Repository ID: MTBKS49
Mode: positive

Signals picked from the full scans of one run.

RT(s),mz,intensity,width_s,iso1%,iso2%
206,399.158,6.7e1,2,-,-
206,178.986,5.0e1,16,-,-
206,130.156,2.5e1,3,-,-
207,147.935,7.6e1,40,-,-
207,182.962,6.6e1,21,-,-
207,382.832,4.2e1,19,-,-
208,386.835,3.2e1,12,-,-
208,178.990,4.4e1,17,-,-
208,378.835,2.3e1,5,-,-
209,382.838,4.4e1,4,-,-
209,337.138,3.1e1,4,-,-
209,388.840,2.5e1,6,-,-
209,142.989,5.9e1,6,-,-
209,380.835,4.6e1,27,-,-
209,108.964,2.7e1,3,-,-
210,100.959,3.5e1,16,-,-
210,384.840,3.2e1,3,-,-
210,156.969,2.6e1,3,-,-
211,135.968,3.3e1,6,-,-
211,119.961,2.9e1,6,-,-
211,321.980,2.8e1,3,-,-
212,128.951,6.5e1,73,-,-
212,114.958,5.4e1,24,-,-
212,142.992,3.6e1,2,-,-
212,155.967,2.7e1,23,-,-
213,539.121,8.7e1,3,-,-
213,130.159,4.6e1,4,-,-
214,389.213,5.0e1,3,-,-
214,209.152,3.1e1,4,-,-
214,381.836,2.6e1,8,-,-
215,118.958,2.6e1,10,-,-
215,297.081,4.2e1,13,-,-
216,142.986,4.0e1,5,-,-
217,703.127,9.8e1,2,-,-
217,509.044,9.1e1,3,-,-
217,463.049,8.6e1,3,-,-
217,497.032,5.4e1,2,-,-
217,123.041,4.8e1,3,-,-
217,298.996,4.4e1,4,-,-
217,264.979,3.0e1,3,-,-
217,301.003,2.3e1,3,-,-
217,155.069,4.9e1,2,-,-
217,382.836,3.8e1,13,-,-
217,147.044,3.4e1,2,-,-
218,138.977,9.7e1,5,-,-
218,281.050,2.6e1,5,-,-
218,385.833,2.6e1,14,-,-
219,337.134,4.2e1,3,-,-
219,135.970,2.4e1,9,-,-
220,149.022,3.7e1,27,-,-
220,281.046,2.6e1,6,-,-
220,841.133,3.3e1,4,-,-
220,108.961,2.8e1,23,-,-
221,440.144,9.8e1,3,-,-
221,836.143,9.7e1,3,43,-
221,845.136,9.4e1,2,-,-
221,747.230,7.4e1,2,-,-
221,801.143,7.0e1,3,-,-
221,129.053,6.7e1,3,-,-
221,531.053,6.7e1,4,-,-
221,833.105,6.6e1,3,54,-
221,869.098,6.5e1,2,-,-
221,867.102,5.4e1,3,-,-
221,419.576,5.2e1,3,-,-
221,835.137,5.0e1,3,-,-
221,768.166,5.0e1,3,84,-
221,863.093,4.3e1,3,-,-
221,832.611,3.7e1,2,-,-
221,797.622,3.5e1,2,-,-
221,831.613,3.4e1,2,-,-
221,798.626,3.2e1,2,-,-
221,942.052,2.6e1,4,-,-
221,573.070,2.6e1,3,-,-
221,655.076,2.5e1,3,-,-
221,420.085,2.5e1,4,-,-
221,571.076,3.9e1,4,-,-
221,326.032,2.8e1,4,-,-
222,866.106,3.2e1,4,-,-
222,868.082,2.5e1,3,-,-
223,182.960,5.8e1,15,-,-
223,147.930,5.5e1,6,-,-
223,142.990,4.6e1,7,-,-
223,381.835,2.4e1,3,-,-
224,126.966,3.5e1,13,-,-
224,133.974,4.8e1,40,-,-
224,182.061,4.7e1,3,-,-
225,481.982,8.6e1,3,-,-
225,397.028,2.5e1,4,-,-
226,224.062,2.6e1,3,-,-
226,177.052,5.1e1,47,-,-
226,225.073,3.9e1,2,-,-
226,100.956,2.4e1,5,-,-
227,100.962,2.9e1,5,-,-
227,119.957,3.4e1,26,-,-
228,408.120,7.7e1,3,-,-
228,469.150,6.7e1,2,-,-
228,383.840,3.3e1,8,-,-
229,456.144,1.0e2,2,25,-
229,596.161,3.7e1,2,-,-
229,297.077,4.7e1,8,-,-
229,384.837,3.5e1,21,-,-
229,153.960,2.4e1,6,-,-
230,341.033,3.3e1,3,-,-
230,304.004,5.2e1,3,-,-
230,178.989,4.7e1,23,-,-
232,336.008,5.7e1,4,-,-
232,186.076,4.7e1,4,-,-
232,712.065,2.7e1,4,-,-
232,939.122,7.8e1,2,-,-
232,381.106,4.8e1,4,-,-
232,218.050,2.6e1,4,-,-
232,223.053,2.5e1,4,-,-
233,231.025,4.7e1,2,-,-
233,458.044,4.4e1,3,-,-
233,219.055,4.0e1,4,-,-
233,281.042,2.6e1,4,-,-
233,236.940,3.0e1,5,-,-
233,459.043,2.8e1,4,-,-
234,225.070,6.5e1,4,-,-
234,207.059,6.4e1,4,-,-
234,322.019,5.8e1,4,-,-
234,297.082,3.4e1,4,-,-
234,382.833,3.3e1,7,-,-
235,207.064,5.8e1,6,-,-
235,664.057,3.2e1,4,-,-
235,126.965,3.1e1,14,-,-
235,384.835,3.0e1,4,-,-
236,142.988,4.6e1,5,-,-
236,380.838,3.6e1,25,-,-
236,116.956,2.6e1,4,-,-
237,149.024,3.5e1,5,-,-
237,383.836,2.6e1,4,-,-
237,300.857,2.5e1,3,-,-
238,297.076,3.3e1,8,-,-
238,355.111,3.0e1,5,-,-
238,297.081,3.9e1,9,-,-
238,432.275,3.2e1,3,-,-
239,149.932,6.6e1,102,-,-
239,108.962,2.5e1,19,-,-
240,147.933,7.7e1,32,-,-
240,156.973,2.7e1,4,-,-
240,133.930,2.6e1,15,-,-
240,158.003,2.4e1,3,-,-
241,147.936,6.9e1,4,-,-
241,119.960,2.9e1,11,-,-
242,757.217,6.0e1,5,49,17
243,757.208,5.3e1,5,55,19
243,125.964,7.4e1,112,-,-
243,359.146,4.3e1,3,-,-
243,380.841,3.4e1,4,-,-
243,385.833,2.9e1,7,-,-
244,510.168,9.9e1,3,43,-
244,494.145,9.9e1,6,-,-
244,281.045,2.9e1,8,-,-
244,373.126,2.6e1,3,-,-
244,142.988,4.7e1,4,-,-
245,251.088,6.6e1,3,-,-
245,177.051,5.6e1,8,-,-
245,100.956,3.9e1,5,-,-
245,384.121,3.1e1,2,-,-
245,495.141,2.7e1,3,-,-
245,231.971,2.4e1,6,-,-
246,156.988,5.7e1,3,-,-
246,182.957,4.9e1,3,-,-
246,229.044,3.5e1,4,-,-
246,207.063,3.3e1,3,-,-
246,149.021,3.0e1,17,-,-
247,354.110,6.5e1,2,-,-
247,380.837,3.5e1,6,-,-
247,156.990,3.2e1,6,-,-
248,382.834,3.8e1,7,-,-
248,193.045,7.3e1,4,-,-
248,116.955,2.5e1,7,-,-
249,105.036,5.7e1,3,-,-
249,133.974,4.4e1,34,-,-
249,383.835,3.2e1,12,-,-
249,100.961,2.9e1,4,-,-
250,297.076,3.7e1,8,-,-
251,382.839,3.1e1,3,-,-
251,381.837,2.7e1,3,-,-
251,234.942,3.6e1,4,-,-
252,491.020,9.5e1,4,-,-
252,687.049,6.9e1,5,-,-
252,701.070,6.5e1,3,-,-
252,717.052,2.8e1,4,-,-
252,1083.187,9.7e1,3,54,75
252,622.107,8.9e1,3,-,-
252,1211.305,8.1e1,2,-,-
252,622.618,6.4e1,3,-,-
252,919.130,6.3e1,2,-,-
252,530.051,6.1e1,5,-,-
252,487.027,5.8e1,5,-,-
252,505.019,5.7e1,4,-,-
252,689.052,4.3e1,4,-,-
252,695.085,4.2e1,5,-,-
252,685.062,4.0e1,3,-,-
252,273.524,3.5e1,2,-,-
252,602.016,3.4e1,3,-,-
252,383.991,3.4e1,3,-,-
252,492.033,3.3e1,4,-,-
252,127.038,3.1e1,3,-,-
252,502.030,2.8e1,5,-,-
252,731.099,2.8e1,3,-,-
253,644.069,5.7e1,3,52,-
253,460.019,5.3e1,4,-,-
253,721.030,4.5e1,3,-,-
253,145.046,4.1e1,4,-,-
253,690.065,3.7e1,4,-,-
253,381.047,3.7e1,4,-,-
253,705.030,3.0e1,3,-,-
253,594.150,2.7e1,4,-,-
253,162.093,2.4e1,3,-,-
253,379.050,7.4e1,4,-,-
253,532.034,4.5e1,5,-,-
253,501.037,2.5e1,3,-,-
253,377.048,2.4e1,4,-,-
255,546.050,9.5e1,3,-,-
255,587.073,5.4e1,3,-,-
255,142.991,4.1e1,15,-,-
255,548.045,4.7e1,3,-,-
255,692.101,4.5e1,5,-,-
256,251.087,9.9e1,3,-,-
256,140.993,9.7e1,34,-,-
256,177.053,5.2e1,17,-,-
256,177.051,4.9e1,9,-,-
256,297.080,3.2e1,8,-,-
256,185.984,2.7e1,9,-,-
256,295.087,2.6e1,4,-,-
256,267.897,2.3e1,5,-,-
257,443.294,9.0e1,3,-,-
257,108.962,3.1e1,30,-,-
257,100.959,3.2e1,8,-,-
257,383.832,3.1e1,2,-,-
257,102.505,2.5e1,13,-,-
257,159.964,2.5e1,15,-,-
257,116.950,2.4e1,7,-,-
258,380.832,3.0e1,4,-,-
258,142.988,5.1e1,16,-,-
259,382.834,3.2e1,6,-,-
259,187.922,3.1e1,6,-,-
260,565.148,5.1e1,5,-,-
260,313.900,2.3e1,6,-,-
261,126.966,3.0e1,20,-,-
262,137.964,6.7e1,19,-,-
262,116.963,3.7e1,8,-,-
262,119.956,3.1e1,14,-,-
263,741.219,6.2e1,3,-,-
263,178.989,5.0e1,25,-,-
263,433.102,3.6e1,3,-,-
263,524.158,2.6e1,6,-,-
263,386.839,3.1e1,13,-,-
263,385.837,3.1e1,18,-,-
264,381.836,4.6e1,6,-,-
264,102.091,2.4e1,13,-,-
264,281.050,2.3e1,9,-,-
264,384.838,4.0e1,7,-,-
264,382.842,4.0e1,5,-,-
264,149.022,3.6e1,20,-,-
265,223.105,1.0e2,3,-,-
265,333.087,6.5e1,2,-,-
265,178.083,5.3e1,3,-,-
265,383.830,4.6e1,10,-,-
265,201.064,3.3e1,4,-,-
265,100.954,2.5e1,8,-,-
265,440.042,3.2e1,3,-,-
266,510.175,8.6e1,4,-,-
267,112.014,5.5e1,18,-,-
267,399.119,2.8e1,4,-,-
268,534.988,8.0e1,3,40,-
268,130.966,5.2e1,6,-,-
268,411.132,4.3e1,3,-,-
268,237.062,3.0e1,3,-,-
268,119.959,2.7e1,17,-,-
268,112.956,2.5e1,10,-,-
268,147.935,6.8e1,4,-,-
269,380.832,3.2e1,11,-,-
272,709.055,4.1e1,4,-,-
272,646.096,7.6e1,3,-,-
272,534.047,7.1e1,5,-,-
272,1213.750,5.5e1,3,-,-
272,920.124,4.1e1,3,-,-
272,634.082,2.9e1,5,-,-
272,531.810,2.7e1,4,-,-
273,705.042,9.1e1,4,61,105
273,635.082,8.8e1,4,37,63
273,1163.333,6.3e1,3,-,-
273,704.046,6.2e1,4,-,-
273,1790.417,5.8e1,2,-,-
273,715.117,5.8e1,3,60,-
273,1283.214,5.5e1,2,-,-
273,726.219,5.0e1,2,-,-
273,603.145,4.4e1,4,-,-
273,658.210,3.8e1,4,-,-
273,569.077,3.3e1,3,-,-
273,721.124,3.1e1,5,-,-
273,550.059,2.7e1,4,-,-
273,1206.260,7.0e1,4,-,-
273,548.067,6.7e1,5,-,-
273,704.034,6.0e1,5,-,-
273,701.044,5.5e1,3,37,95
273,578.535,4.9e1,2,-,-
273,1208.254,3.9e1,3,-,-
273,823.020,2.5e1,2,-,-
274,297.080,3.5e1,2,-,-
274,783.007,2.7e1,4,-,-
275,206.078,2.9e1,2,-,-
275,129.052,3.1e1,6,-,-
277,142.990,4.8e1,11,-,-
277,116.952,2.4e1,4,-,-
278,219.098,3.1e1,3,-,-
278,140.994,8.7e1,17,-,-
278,609.171,6.2e1,3,-,-
278,297.076,4.2e1,5,-,-
278,149.025,3.7e1,6,-,-
278,380.838,2.8e1,4,-,-
278,102.090,2.4e1,8,-,-
279,125.964,6.0e1,19,-,-
279,114.958,5.5e1,61,-,-
280,382.831,2.9e1,10,-,-
280,186.979,6.2e1,3,-,-
280,281.047,2.4e1,14,-,-
280,603.211,2.3e1,5,-,-
280,124.957,2.3e1,12,-,-
281,514.220,3.8e1,3,-,-
281,130.064,3.7e1,4,-,-
281,149.021,3.5e1,11,-,-
281,133.930,2.6e1,26,-,-
282,383.837,3.0e1,10,-,-
283,305.969,7.1e1,4,-,-
283,384.838,2.9e1,10,-,-
284,563.065,9.8e1,3,-,-
284,565.057,5.8e1,4,-,-
284,325.101,5.6e1,3,-,-
285,179.067,2.8e1,6,-,-
285,337.099,2.4e1,5,-,-
285,112.957,2.4e1,4,-,-
286,112.014,9.1e1,4,-,-
286,100.959,3.3e1,19,-,-
286,111.518,3.0e1,6,-,-
286,153.957,2.6e1,10,-,-
286,142.988,5.2e1,6,-,-
286,126.966,3.1e1,19,-,-
287,149.931,6.0e1,30,-,-
287,384.832,2.8e1,4,-,-
288,177.052,6.6e1,8,-,-
289,297.077,4.2e1,9,-,-
289,904.143,7.1e1,2,-,-
289,471.120,4.6e1,4,-,-
289,351.012,3.5e1,3,-,-
289,185.970,3.1e1,8,-,-
290,415.966,9.3e1,6,-,-
290,715.020,9.3e1,3,-,-
290,734.077,9.1e1,3,-,-
290,621.071,8.9e1,3,-,-
290,905.141,8.6e1,3,-,-
290,327.064,7.7e1,3,-,-
290,688.252,7.5e1,2,-,-
290,441.019,6.5e1,3,-,-
290,477.025,6.3e1,5,-,-
290,769.075,5.7e1,2,-,-
290,698.186,5.1e1,3,-,-
290,705.128,4.9e1,3,-,-
290,415.006,4.7e1,4,-,-
290,1111.028,3.8e1,3,-,-
290,392.035,9.8e1,3,-,-
290,771.087,9.5e1,3,-,-
290,477.032,8.5e1,3,-,-
290,748.087,8.3e1,3,-,-
290,648.126,7.9e1,3,-,-
290,719.111,7.3e1,3,-,-
290,342.077,5.9e1,3,-,-
290,369.009,5.9e1,4,-,-
290,776.086,5.6e1,3,-,-
290,1420.246,5.5e1,2,-,-
290,412.008,5.5e1,3,-,-
290,169.974,4.2e1,5,-,-
290,996.992,3.9e1,3,-,-
290,861.976,3.9e1,3,-,-
290,488.982,2.8e1,3,-,-
290,296.048,2.6e1,3,-,-
291,373.077,9.5e1,5,-,-
291,226.079,7.9e1,3,-,-
291,364.057,4.9e1,4,-,-
291,350.002,4.4e1,5,-,-
291,236.953,3.3e1,3,-,-
291,147.044,3.3e1,3,-,-
291,658.209,5.1e1,5,-,-
292,251.181,3.9e1,6,-,-
292,149.023,3.2e1,5,-,-
294,703.133,8.3e1,3,-,-
294,765.292,3.9e1,3,-,-
294,781.277,2.8e1,4,-,-
295,431.022,9.8e1,3,-,-
295,400.991,9.1e1,4,-,-
295,533.020,6.1e1,3,-,-
295,325.045,5.3e1,4,-,-
295,862.964,4.4e1,3,-,-
295,583.905,3.8e1,4,-,-
295,468.965,3.8e1,4,-,-
295,792.994,3.5e1,2,-,-
